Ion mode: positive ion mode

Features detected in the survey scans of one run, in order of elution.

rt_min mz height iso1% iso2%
17.06 746.660 4.9e1 - -
17.06 551.485 4.7e1 - -
17.06 587.486 4.2e1 - -
17.06 698.601 4.1e1 - -
17.06 539.496 4.1e1 - -
17.06 506.442 3.4e1 - -
17.06 570.558 3.3e1 - -
17.06 726.630 2.8e1 - -
17.06 527.487 2.7e1 - -
17.07 586.498 3.5e1 - -
17.07 498.473 3.1e1 - -
17.07 509.452 2.5e1 - -
17.07 365.867 1.8e1 - -
17.08 536.476 5.0e1 - -
17.08 722.646 4.0e1 - -
17.08 523.458 3.7e1 - -
17.09 629.527 5.6e1 - -
17.09 577.503 5.5e1 - -
17.09 614.512 5.4e1 - -
17.09 574.486 5.3e1 - -
17.09 642.543 5.3e1 - -
17.09 611.590 4.6e1 - -
17.09 129.993 3.8e1 - -
17.09 705.639 3.8e1 - -
17.09 469.903 2.9e1 - -
17.09 703.643 2.8e1 - -
17.09 468.427 2.0e1 - -
17.09 464.382 1.9e1 - -
17.09 217.098 1.8e1 - -
17.09 465.381 1.4e1 - -
17.09 781.674 1.1e1 - -
17.10 575.496 4.7e1 - -
17.10 697.603 3.8e1 - -
17.10 182.187 3.6e1 - -
17.10 541.521 3.3e1 - -
17.10 764.703 2.2e1 - -
17.10 507.439 1.9e1 - -
17.11 522.471 4.9e1 - -
17.11 553.511 4.8e1 - -
17.11 656.573 4.8e1 - -
17.11 487.343 3.8e1 - -
17.11 585.484 3.3e1 - -
17.11 186.149 1.9e1 - -
17.11 250.174 1.4e1 - -
17.12 675.587 5.7e1 - -
17.12 659.570 5.1e1 - -
17.12 273.159 4.7e1 - -
17.12 512.481 4.3e1 - -
17.12 696.591 4.2e1 - -
17.12 731.661 3.2e1 - -
17.12 528.510 3.1e1 - -
17.12 747.474 4.5e1 - -
17.12 584.568 3.9e1 - -
17.12 689.115 2.4e1 - -
17.12 619.388 2.3e1 - -
17.13 567.526 5.6e1 - -
17.13 684.160 4.5e1 - -
17.13 508.458 4.3e1 - -
17.13 569.539 3.8e1 - -
17.13 627.506 3.3e1 - -
17.13 719.650 3.3e1 - -
17.13 102.097 1.8e1 - -
17.13 493.417 1.6e1 - -
17.14 615.516 4.9e1 - -
17.14 643.531 4.3e1 - -
17.14 520.448 4.1e1 - -
17.14 685.161 3.3e1 - -
17.14 555.548 3.0e1 - -
17.14 496.444 2.8e1 - -
17.14 414.257 1.8e1 - -
17.15 708.647 5.8e1 - -
17.15 565.516 5.7e1 - -
17.15 671.575 4.2e1 - -
17.15 699.177 1.6e1 - -
17.15 136.025 1.6e1 - -
17.16 565.504 5.3e1 - -
17.16 512.488 4.3e1 - -
17.16 539.502 3.8e1 - -
17.16 643.550 3.4e1 - -
17.16 686.164 2.9e1 - -
17.16 487.332 2.9e1 - -
17.16 794.690 1.2e1 - -
17.17 443.303 4.5e1 - -
17.17 723.634 4.1e1 - -
17.17 573.478 3.3e1 - -
17.17 215.123 3.1e1 - -
17.17 471.300 2.1e1 - -
17.17 732.649 5.3e1 - -
17.17 149.028 1.5e1 - -
17.18 686.607 5.4e1 - -
17.18 561.477 4.5e1 - -
17.18 711.617 3.2e1 - -
17.18 566.849 2.5e1 - -
17.18 497.450 2.1e1 - -
17.19 273.165 4.6e1 - -
17.19 746.670 3.9e1 - -
17.19 401.917 3.1e1 - -
17.19 509.440 2.7e1 - -
17.19 527.490 2.6e1 - -
17.19 771.659 2.0e1 - -
17.19 495.441 1.5e1 - -
17.20 631.555 5.7e1 - -
17.20 600.501 5.1e1 - -
17.20 549.474 4.7e1 - -
17.20 362.915 4.3e1 - -
17.20 443.296 4.3e1 - -
17.20 726.639 3.8e1 - -
17.20 182.191 3.5e1 - -
17.20 484.450 2.5e1 - -
17.20 544.442 2.2e1 - -
17.20 103.962 2.2e1 - -
17.20 470.443 2.0e1 - -
17.20 903.638 1.9e1 - -
17.21 643.548 4.9e1 - -
17.21 553.516 4.7e1 - -
17.21 546.460 4.7e1 - -
17.21 512.476 3.8e1 - -
17.21 625.594 3.3e1 - -
17.21 494.452 3.1e1 - -
17.21 766.661 2.8e1 - -
17.21 197.976 2.3e1 - -
17.21 359.225 1.4e1 - -
17.22 539.489 4.7e1 - -
17.22 687.606 4.2e1 - -
17.22 748.653 3.6e1 - -
17.22 537.869 2.0e1 - -
17.22 639.489 2.0e1 - -
17.23 597.570 4.2e1 - -
17.23 599.468 4.1e1 - -
17.23 720.653 5.6e1 - -
17.23 629.530 4.4e1 - -
17.23 520.450 4.2e1 - -
17.23 612.509 3.9e1 - -
17.23 566.857 2.6e1 - -
17.23 527.501 2.4e1 - -
17.24 672.589 5.8e1 - -
17.24 709.615 5.5e1 - -
17.24 430.891 5.4e1 - -
17.24 273.161 5.1e1 - -
17.24 565.508 4.9e1 - -
17.24 730.656 4.8e1 - -
17.24 487.330 4.6e1 - -
17.24 570.549 4.2e1 - -
17.24 362.908 3.7e1 - -
17.24 605.851 2.6e1 - -
17.24 530.438 2.3e1 - -
17.24 464.361 2.0e1 - -
17.24 275.153 1.6e1 - -
17.25 722.643 5.6e1 - -
17.25 627.507 4.5e1 - -
17.25 685.578 3.6e1 - -
17.25 653.634 2.8e1 - -
17.25 519.427 2.5e1 - -
17.26 670.571 5.1e1 - -
17.26 129.992 4.7e1 - -
17.26 716.636 4.6e1 - -
17.26 469.907 3.9e1 - -
17.26 728.662 3.9e1 - -
17.26 699.616 3.6e1 - -
17.26 498.869 2.4e1 - -
17.26 326.864 2.3e1 - -
17.27 684.591 5.8e1 - -
17.27 642.547 5.4e1 - -
17.27 512.489 4.1e1 - -
17.27 671.577 3.9e1 - -
17.27 597.458 2.4e1 - -
17.27 505.416 2.0e1 - -
17.27 103.964 1.7e1 - -
17.27 834.668 1.5e1 - -
17.27 823.482 1.3e1 - -
17.28 540.515 5.9e1 - -
17.28 718.640 5.8e1 - -
17.28 551.503 5.5e1 - -
17.28 542.532 3.5e1 - -
17.28 687.602 3.2e1 - -
17.28 555.527 3.2e1 - -
17.28 521.456 2.9e1 - -
17.28 504.416 2.4e1 - -
17.28 724.645 5.2e1 - -
17.28 508.450 4.5e1 - -
17.28 605.865 1.7e1 - -
17.29 524.481 5.8e1 - -
17.29 574.500 5.3e1 - -
17.29 537.487 4.2e1 - -
17.29 553.520 4.1e1 - -
17.29 641.542 4.0e1 - -
17.29 714.638 3.9e1 - -
17.29 558.468 2.9e1 - -
17.29 513.470 1.8e1 - -
17.30 600.495 4.8e1 - -
17.30 549.480 4.8e1 - -
17.30 573.476 3.7e1 - -
17.30 182.188 3.5e1 - -
17.30 559.460 3.5e1 - -
17.30 102.096 3.2e1 - -
17.30 229.138 3.2e1 - -
17.30 533.460 2.6e1 - -
17.30 527.390 1.2e1 - -
17.31 534.466 5.4e1 - -
17.31 643.533 5.3e1 - -
